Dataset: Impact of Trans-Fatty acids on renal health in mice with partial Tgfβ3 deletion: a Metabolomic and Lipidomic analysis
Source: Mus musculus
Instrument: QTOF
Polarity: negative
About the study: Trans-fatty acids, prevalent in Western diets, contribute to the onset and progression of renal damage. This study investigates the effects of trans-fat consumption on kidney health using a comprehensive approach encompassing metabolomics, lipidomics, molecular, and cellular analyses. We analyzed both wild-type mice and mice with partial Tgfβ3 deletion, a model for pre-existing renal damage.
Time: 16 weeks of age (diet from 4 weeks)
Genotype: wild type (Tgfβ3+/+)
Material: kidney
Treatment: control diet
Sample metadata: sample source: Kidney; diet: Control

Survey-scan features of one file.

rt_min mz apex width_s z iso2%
13.27 126.881 3.0e3 72 - -
13.27 239.904 1.0e3 43 - -
13.28 370.003 2.8e3 242 - -
13.28 888.120 1.9e3 139 - -
13.30 689.558 9.6e2 14 - -
13.32 942.546 2.5e3 24 - -
13.33 773.581 3.3e3 23 1 -
13.33 310.965 2.5e3 249 - -
13.33 869.535 1.8e3 20 1 -
13.33 740.085 1.1e3 97 - -
13.35 765.519 1.3e3 14 - -
13.35 896.080 1.1e3 85 - -
13.37 793.503 3.2e3 22 1 -
13.37 751.584 2.0e3 20 - -
13.38 877.547 1.8e3 26 - -
13.38 895.083 1.3e3 87 2 -
13.40 943.550 1.6e3 24 - -
13.40 473.400 1.3e3 54 - -
13.40 906.110 1.2e3 108 - -
13.42 774.514 1.3e3 14 - -
13.42 829.486 1.0e3 21 - -
13.43 666.446 1.5e3 20 1 -
13.43 875.148 1.4e3 103 - -
13.43 663.367 1.3e3 10 - -
13.43 665.451 1.1e3 9 - -
13.45 650.497 2.6e3 10 1 -
13.45 652.474 2.2e3 13 1 -
13.45 166.866 1.7e3 99 - -
13.45 679.431 1.5e3 11 - -
13.45 749.415 1.4e3 12 1 -
13.45 187.941 1.0e3 35 - -
13.47 661.370 1.7e3 12 - -
13.48 664.447 2.3e3 12 - -
13.48 952.104 1.2e3 61 - -
13.48 1011.533 1.0e3 21 2 -
13.52 784.547 1.6e3 21 - -
13.52 861.538 1.5e3 17 - -
13.52 122.931 1.2e3 130 - -
13.52 813.492 1.0e3 14 - -
13.55 201.896 1.1e3 202 - -
